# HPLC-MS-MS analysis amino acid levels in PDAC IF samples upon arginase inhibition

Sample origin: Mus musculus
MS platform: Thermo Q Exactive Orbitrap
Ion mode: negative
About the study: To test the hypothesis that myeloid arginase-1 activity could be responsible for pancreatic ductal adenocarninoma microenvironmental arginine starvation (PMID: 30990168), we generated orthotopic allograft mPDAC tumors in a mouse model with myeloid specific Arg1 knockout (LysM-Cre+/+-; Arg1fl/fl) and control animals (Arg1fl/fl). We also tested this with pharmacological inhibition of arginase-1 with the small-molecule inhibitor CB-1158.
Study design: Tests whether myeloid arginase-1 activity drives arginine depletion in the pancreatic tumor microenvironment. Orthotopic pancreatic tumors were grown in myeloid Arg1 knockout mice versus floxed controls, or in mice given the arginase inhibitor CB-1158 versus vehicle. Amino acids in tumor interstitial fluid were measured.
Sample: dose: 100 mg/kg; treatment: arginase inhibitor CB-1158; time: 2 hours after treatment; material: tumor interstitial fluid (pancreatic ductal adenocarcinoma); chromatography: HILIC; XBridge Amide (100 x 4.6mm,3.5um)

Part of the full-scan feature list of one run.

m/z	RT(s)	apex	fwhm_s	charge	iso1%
195.087	396	1.3e5	17	-	-
169.878	396	1.1e5	30	-	-
141.022	396	1.0e5	22	-	-
329.063	396	7.2e4	9	-	-
89.022	396	7.1e4	14	-	-
93.046	396	6.6e4	10	-	-
304.063	396	6.0e4	7	-	-
141.193	396	5.0e4	9	-	-
290.945	396	4.2e4	13	-	-
119.025	396	3.9e4	19	-	-
206.067	396	3.8e4	14	-	-
185.118	396	2.7e4	19	-	-
393.278	397	5.6e5	6	1	22
138.056	397	4.4e5	10	-	-
177.041	397	3.0e5	27	-	-
306.058	397	3.0e5	9	-	-
233.008	397	2.2e5	7	-	-
146.028	397	2.1e5	11	-	-
302.066	397	1.9e5	10	-	-
217.034	397	1.8e5	8	-	-
238.994	397	1.4e5	30	-	-
167.878	397	1.4e5	30	-	-
147.066	397	1.4e5	13	-	-
125.900	397	1.4e5	7	-	-
196.029	397	1.2e5	12	-	-
245.013	397	1.0e5	10	-	-
182.046	397	9.9e4	11	-	-
320.044	397	9.7e4	7	-	-
341.040	397	9.2e4	7	-	-
321.148	397	7.8e4	10	-	-
327.233	397	7.1e4	41	-	-
86.000	397	6.9e4	16	-	-
338.055	397	6.6e4	6	-	-
359.030	397	5.2e4	7	-	-
283.029	397	4.8e4	14	-	-
171.028	397	4.7e4	17	-	-
143.992	397	4.4e4	7	-	-
417.079	397	3.7e4	6	-	-
166.984	397	3.5e4	25	-	-
139.051	397	3.5e4	25	-	-
435.090	397	2.9e4	6	-	-
110.036	397	2.9e4	10	-	-
295.067	399	5.7e5	4	-	-
277.057	399	4.3e5	6	-	-
136.028	399	2.5e5	10	-	-
223.020	399	1.9e5	19	-	-
127.001	399	1.8e5	20	-	-
192.990	399	1.4e5	7	-	-
208.964	399	1.3e5	9	-	-
156.998	399	1.2e5	19	-	-
203.023	399	1.2e5	29	-	-
178.018	399	1.1e5	13	-	-
156.985	399	7.0e4	9	-	-
210.961	399	5.5e4	6	-	-
219.008	399	5.5e4	41	-	-
138.988	399	4.2e4	17	-	-
152.072	399	3.7e4	7	-	-
120.070	399	3.5e4	10	-	-
127.051	399	3.4e4	25	-	-
157.044	399	3.2e4	14	-	-
200.057	399	3.0e4	9	-	-
233.155	399	2.9e4	20	-	-
186.114	400	8.4e4	12	-	-
185.043	400	6.9e4	6	-	-
190.051	400	6.1e4	9	-	-
251.079	400	4.1e4	6	-	-
148.044	400	4.1e4	43	-	-
243.160	400	3.7e4	14	-	-
115.059	400	3.2e4	12	-	-
180.038	400	2.6e4	13	-	-
96.970	402	6.7e5	9	-	-
197.808	402	4.6e5	4	-	-
132.900	402	4.5e5	4	-	-
171.008	402	3.9e5	10	-	-
195.811	402	3.8e5	4	-	-
132.868	402	3.4e5	7	-	-
137.892	402	3.0e5	4	-	-
199.805	402	2.4e5	4	-	-
98.967	402	2.1e5	6	-	-
153.869	402	2.1e5	4	-	-
165.020	402	1.5e5	7	-	-
155.866	402	1.4e5	4	-	-
118.030	402	1.3e5	70	-	-
60.018	402	1.1e5	7	-	-
175.001	402	1.0e5	17	-	-
125.900	402	9.8e4	6	-	-
152.884	402	9.4e4	6	-	-
192.034	402	9.2e4	10	-	-
202.026	402	8.2e4	29	-	-
138.890	402	7.3e4	4	-	-
119.947	402	6.7e4	20	-	-
102.028	402	2.9e4	24	-	-
116.973	403	7.9e5	27	-	-
162.843	403	6.9e5	6	-	-
164.840	403	6.1e5	6	-	-
192.959	403	5.8e5	9	-	-
132.947	403	5.0e5	25	-	-
165.837	403	4.7e5	7	-	-
163.840	403	4.6e5	7	-	-
160.842	403	3.0e5	6	-	-
